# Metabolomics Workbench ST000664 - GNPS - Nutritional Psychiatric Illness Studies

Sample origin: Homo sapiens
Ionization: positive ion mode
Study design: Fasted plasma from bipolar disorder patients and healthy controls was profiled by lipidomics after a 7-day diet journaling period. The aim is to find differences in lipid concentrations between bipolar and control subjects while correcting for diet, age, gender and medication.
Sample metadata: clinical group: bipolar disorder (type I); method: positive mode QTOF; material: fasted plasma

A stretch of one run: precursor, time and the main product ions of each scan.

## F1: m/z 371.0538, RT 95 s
Peak	Mass	rel_int
1	195.036	100
2	371.055	85
3	116.968	49
4	59.063	18
5	268.267	17
6	329.011	15
7	311.001	11
8	134.980	10
9	121.065	10
10	228.128	9
11	353.026	8
12	152.986	7
13	268.166	7
14	266.991	7

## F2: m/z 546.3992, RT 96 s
Peak	Mass	rel_int
1	184.073	100
2	529.368	73
3	528.341	39
4	104.107	20
5	403.233	17
6	291.232	14
7	133.086	9
8	247.204	7
9	125.000	5
10	177.112	4
11	89.061	4
12	86.098	4

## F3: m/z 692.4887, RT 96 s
Peak	Mass	rel_int
1	692.489	100
2	498.350	32
3	675.468	17
4	497.337	9
5	518.327	8
6	184.073	7
7	305.249	5
8	480.331	3
9	632.244	2
10	497.361	2
11	177.114	2
12	496.326	2
13	534.299	2
14	496.352	2

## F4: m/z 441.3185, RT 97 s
Peak	Mass	rel_int
1	441.317	100
2	364.203	22
3	315.183	22
4	59.063	20
5	383.309	19
6	165.091	13
7	133.083	8
8	135.079	6
9	209.113	5
10	119.083	4
11	57.069	4
12	89.059	3
13	291.246	3
14	406.347	2

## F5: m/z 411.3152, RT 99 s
Peak	Mass	rel_int
1	217.018	100
2	59.063	21
3	411.315	13
4	149.022	6
5	150.028	5

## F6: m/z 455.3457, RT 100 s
Peak	Mass	rel_int
1	455.344	100
2	314.278	65
3	59.062	41
4	437.280	16
5	313.273	8
6	437.260	7
7	283.278	7
8	437.300	5
9	237.105	3
10	149.027	3

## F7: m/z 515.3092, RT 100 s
Peak	Mass	rel_int
1	515.313	100
2	478.329	14
3	104.107	11
4	485.786	6
5	478.255	6
6	313.278	4
7	431.189	4
8	86.099	3
9	281.260	2
10	475.207	2
11	419.189	2
12	330.214	2
13	449.212	2
14	419.263	2

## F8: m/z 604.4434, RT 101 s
Peak	Mass	rel_int
1	546.352	100
2	604.442	78
3	587.415	17
4	184.074	11
5	460.256	5
6	519.314	5
7	305.250	4
8	528.350	4
9	261.224	4

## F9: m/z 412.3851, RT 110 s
Peak	Mass	rel_int
1	412.387	100
2	59.062	82
3	395.316	49
4	218.022	46
5	217.019	34
6	232.982	30
7	293.182	28
8	352.044	26
9	352.212	23
10	100.114	21
11	349.301	16
12	359.292	15
13	293.005	13
14	292.992	12

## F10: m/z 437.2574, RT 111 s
Peak	Mass	rel_int
1	437.262	100
2	59.063	82
3	256.963	71
4	420.330	46
5	274.977	15
6	401.234	11
7	377.013	10
8	195.036	10
9	333.169	6
10	111.093	4
11	393.033	3

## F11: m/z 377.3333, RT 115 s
Peak	Mass	rel_int
1	256.965	100
2	377.330	70
3	319.197	32
4	59.063	30
5	274.975	12
6	195.036	7
7	98.977	4

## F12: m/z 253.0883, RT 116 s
Peak	Mass	rel_int
1	195.037	100
2	116.968	67
3	59.063	40
4	253.091	10
5	134.979	6

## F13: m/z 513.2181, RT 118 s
Peak	Mass	rel_int
1	513.223	100
2	319.196	21
3	232.982	19
4	195.034	9
5	184.078	8
6	496.401	6
7	250.993	5
8	148.893	4
9	195.046	3
10	186.088	2
11	328.197	2
12	328.208	2
13	124.995	2
14	461.959	2

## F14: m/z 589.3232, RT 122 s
Peak	Mass	rel_int
1	589.324	100
2	395.073	12
3	201.048	9
4	59.063	8
5	529.284	5
6	195.042	4

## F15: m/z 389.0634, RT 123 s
Peak	Mass	rel_int
1	195.036	100
2	116.969	30
3	371.053	19
4	389.065	7

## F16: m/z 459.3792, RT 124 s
Peak	Mass	rel_int
1	459.382	100
2	59.063	38
3	396.985	6

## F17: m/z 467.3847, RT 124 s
Peak	Mass	rel_int
1	467.381	100
2	404.358	90
3	59.062	51
4	414.339	44
5	432.355	43
6	450.367	38
7	280.239	19
8	431.360	13
9	386.347	11
10	432.374	8
11	121.106	6
12	279.228	4
13	390.346	4

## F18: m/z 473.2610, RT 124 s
Peak	Mass	rel_int
1	473.264	100
2	195.039	23
3	279.096	12
4	59.062	6
5	59.067	6
6	146.980	3
7	279.086	3
8	122.081	3
9	116.973	3
10	432.315	2
11	116.966	1

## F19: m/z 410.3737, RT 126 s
Peak	Mass	rel_int
1	410.373	100
2	59.063	49
3	149.023	15
4	393.232	5
5	375.250	2
6	322.244	2

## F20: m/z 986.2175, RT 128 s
Peak	Mass	rel_int
1	792.193	100
2	598.160	6
3	924.059	5

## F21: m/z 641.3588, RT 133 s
Peak	Mass	rel_int
1	111.093	100
2	641.356	88
3	195.037	8
4	371.051	6
5	581.327	6
6	581.391	5
7	606.443	4

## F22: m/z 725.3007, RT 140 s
Peak	Mass	rel_int
1	195.037	100
2	725.297	68
3	116.968	9
4	531.278	5

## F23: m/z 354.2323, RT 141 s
Peak	Mass	rel_int
1	295.194	100
2	354.231	68
3	313.202	19
4	337.257	18
5	103.075	15
6	175.133	14
7	296.201	12
8	233.989	7
9	332.230	6
10	59.054	5
11	238.170	5
12	232.989	5

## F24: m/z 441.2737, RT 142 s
Peak	Mass	rel_int
1	59.062	100
2	405.366	86
3	364.156	82
4	280.225	48
5	381.183	46
6	279.221	40
7	364.185	36
8	185.015	26
9	172.943	25
10	406.234	10

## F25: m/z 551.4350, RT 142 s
Peak	Mass	rel_int
1	295.195	100
2	534.298	79
3	551.438	77
4	119.085	16
5	313.200	15
6	238.170	11
7	59.063	11
8	120.087	9
9	133.064	9
10	237.159	9
11	310.134	8
12	414.199	7
13	297.131	7
14	280.135	7

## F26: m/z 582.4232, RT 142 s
Peak	Mass	rel_int
1	524.368	100
2	184.073	16
3	582.422	15
4	506.366	7

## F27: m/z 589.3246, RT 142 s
Peak	Mass	rel_int
1	589.324	100
2	59.062	13
3	531.302	3
4	395.064	2
5	427.005	2
6	201.045	1
7	311.251	1
8	311.272	1
9	545.300	1
10	531.266	1
11	485.060	1

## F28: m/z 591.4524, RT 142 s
Peak	Mass	rel_int
1	591.456	100
2	59.063	29
3	533.347	15
4	339.254	9
5	355.288	8
6	573.461	7
7	533.369	5
8	533.326	4
9	531.324	3
10	574.453	3
11	397.341	3
12	556.443	2
13	533.388	2
14	295.223	2

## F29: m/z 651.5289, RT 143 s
Peak	Mass	rel_int
1	651.531	100
2	184.073	40
3	547.275	20
4	489.213	12
5	185.075	11
6	59.062	11
7	633.426	5
8	593.487	5
9	489.236	4
10	457.342	4
11	607.389	2
12	457.312	2
13	607.367	2

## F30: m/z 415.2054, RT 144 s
Peak	Mass	rel_int
1	295.194	100
2	415.209	70
3	355.221	29
4	313.209	18
5	303.079	6
6	119.085	5
7	355.245	5
8	301.143	4

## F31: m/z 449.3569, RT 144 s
Peak	Mass	rel_int
1	413.340	100
2	391.226	56
3	431.350	44
4	59.062	38
5	195.034	34
6	116.969	30
7	196.038	30
8	195.045	29
9	155.114	17
10	197.037	10

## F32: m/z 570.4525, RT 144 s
Peak	Mass	rel_int
1	570.452	100
2	371.232	41
3	512.354	7
4	133.089	6
5	177.113	6
6	89.059	3
7	327.196	2

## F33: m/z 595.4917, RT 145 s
Peak	Mass	rel_int
1	577.477	100
2	595.488	56
3	559.470	43
4	401.193	31
5	560.474	23
6	391.358	16
7	405.372	14
8	435.342	11
9	541.464	10
10	477.393	10
11	535.195	10
12	435.361	9
13	401.210	8
14	245.228	8

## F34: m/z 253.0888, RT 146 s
Peak	Mass	rel_int
1	195.037	100
2	116.969	70
3	59.063	38
4	253.088	10
5	134.979	6

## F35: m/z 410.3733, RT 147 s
Peak	Mass	rel_int
1	410.373	100
2	149.023	59
3	59.063	51
4	393.232	17
5	261.157	15
6	167.031	8
7	217.010	6
8	282.162	5
9	279.165	5
10	115.074	5
11	393.319	4
12	71.089	4
13	393.298	3

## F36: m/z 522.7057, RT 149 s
Peak	Mass	rel_int
1	184.072	100
2	504.339	71
3	459.218	67
4	504.423	36
5	104.110	31
6	501.306	26
7	477.208	20
8	468.394	20
9	86.093	17
10	339.285	17
11	239.011	11
12	341.321	9
13	125.000	8
14	81.072	6

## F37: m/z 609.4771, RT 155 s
Peak	Mass	rel_int
1	327.228	100
2	415.207	19
3	609.477	12

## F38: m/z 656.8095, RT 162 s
Peak	Mass	rel_int
1	639.310	100
2	583.250	37
3	637.307	32
4	640.315	17
5	581.239	14
6	582.247	12
7	527.186	8
8	656.808	7
9	584.252	6
10	526.186	4
11	638.311	4

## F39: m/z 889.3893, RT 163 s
Peak	Mass	rel_int
1	253.090	100
2	195.036	34
3	695.354	31
4	889.380	22
5	59.063	7

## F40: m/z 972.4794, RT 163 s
Peak	Mass	rel_int
1	637.305	100
2	654.331	22
3	972.483	16
4	581.242	16

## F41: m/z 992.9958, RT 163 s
Peak	Mass	rel_int
1	637.304	100
2	695.359	60
3	654.327	25
4	581.244	18
5	661.291	8
6	992.985	6

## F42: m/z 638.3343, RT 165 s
Peak	Mass	rel_int
1	582.246	100
2	526.183	28
3	581.243	15
4	525.181	9
5	337.024	7
6	393.087	6
7	394.090	5
8	470.121	4

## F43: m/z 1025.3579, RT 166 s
Peak	Mass	rel_int
1	389.065	100
2	195.036	79
3	371.053	68
4	695.352	44
5	1025.354	34
6	353.268	18
7	695.429	8
8	831.347	7
9	687.884	7
10	735.289	7
11	637.303	6

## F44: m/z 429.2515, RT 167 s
Peak	Mass	rel_int
1	295.196	100
2	429.253	88
3	313.207	16
4	369.232	12

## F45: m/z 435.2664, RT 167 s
Peak	Mass	rel_int
1	353.266	100
2	435.270	25
3	375.247	20
4	301.216	10
5	104.995	8

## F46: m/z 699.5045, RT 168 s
Peak	Mass	rel_int
1	699.507	100
2	625.473	48
3	295.195	45
4	369.240	41
5	387.243	32
6	607.461	22
7	639.487	18
8	313.205	14
9	639.310	10
10	461.274	9
11	607.499	5
12	534.384	4
13	429.255	3
14	369.303	3

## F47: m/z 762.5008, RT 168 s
Peak	Mass	rel_int
1	762.504	100
2	432.229	64
3	295.194	14
4	369.230	6
5	387.242	4
6	700.523	4
7	607.457	3
8	313.209	3
9	699.515	3
10	608.456	3
11	625.479	3

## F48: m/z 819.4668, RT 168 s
Peak	Mass	rel_int
1	637.306	100
2	654.335	28
3	581.241	18
4	427.187	18
5	489.176	13
6	759.545	10
7	525.163	9
8	757.451	9
9	759.498	7
10	715.440	7
11	699.531	7
12	489.316	7
13	759.455	6
14	757.473	6

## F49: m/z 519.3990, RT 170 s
Peak	Mass	rel_int
1	519.401	100
2	239.160	20
3	325.269	13
4	303.234	5
5	484.341	2
6	303.220	2
7	299.059	1

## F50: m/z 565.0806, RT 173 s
Peak	Mass	rel_int
1	371.055	100
2	195.036	27
3	329.005	12
4	565.084	9
5	310.997	5

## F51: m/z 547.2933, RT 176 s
Peak	Mass	rel_int
1	217.018	100
2	427.007	48
3	488.287	23
4	487.033	12
5	295.185	11
6	485.146	8
7	445.021	8
8	353.267	6
9	232.980	4

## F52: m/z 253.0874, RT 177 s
Peak	Mass	rel_int
1	195.036	100
2	116.968	86
3	59.063	40
4	253.090	8
5	134.978	6
6	114.953	4

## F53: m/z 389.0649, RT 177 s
Peak	Mass	rel_int
1	195.037	100
2	116.968	30
3	371.053	20
4	389.067	6
5	134.979	5
6	152.990	4

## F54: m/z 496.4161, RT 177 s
Peak	Mass	rel_int
1	496.421	100
2	283.175	48
3	184.075	32
4	479.397	19
5	478.327	11
6	133.086	10
7	479.411	10
8	104.107	9
9	313.281	9
10	89.062	8
11	443.394	8
12	177.115	8
13	239.149	6
14	353.261	5

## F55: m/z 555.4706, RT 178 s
Peak	Mass	rel_int
1	372.104	100
2	356.072	61
3	371.101	37
4	59.064	21
5	223.059	20
6	282.051	19
7	266.998	16
8	451.241	15
9	355.064	13
10	223.070	13
11	495.237	12
12	361.249	10
13	268.004	6

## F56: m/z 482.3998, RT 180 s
Peak	Mass	rel_int
1	482.405	100
2	283.176	66
3	465.377	26
4	133.087	14
5	89.061	12
6	177.112	10
7	341.305	9
8	283.040	4
9	195.120	3
10	464.313	3
11	225.063	3
12	184.078	3

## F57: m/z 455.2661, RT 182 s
Peak	Mass	rel_int
1	321.211	100
2	455.268	62
3	395.250	26
4	335.226	7
5	339.215	6
6	397.325	4

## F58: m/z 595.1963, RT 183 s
Peak	Mass	rel_int
1	560.481	100
2	595.199	99
3	59.063	78
4	578.479	64
5	542.469	60
6	524.460	58
7	577.476	43
8	405.374	32
9	280.241	30
10	401.204	29
11	578.520	24
12	559.458	24
13	578.231	19
14	515.385	14

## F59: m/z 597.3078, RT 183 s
Peak	Mass	rel_int
1	597.305	100
2	59.062	14
3	579.498	11
4	562.504	9
5	562.470	9
6	281.246	8
7	580.495	6
8	561.497	6
9	245.221	5
10	543.479	4
11	317.264	4
12	299.257	4
13	279.233	4
14	579.454	3

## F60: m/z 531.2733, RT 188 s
Peak	Mass	rel_int
1	531.273	100
2	119.086	55
3	133.064	12
4	397.201	9
5	263.131	9
6	411.173	5
7	307.116	5
8	235.146	3
9	411.194	2
10	135.078	2
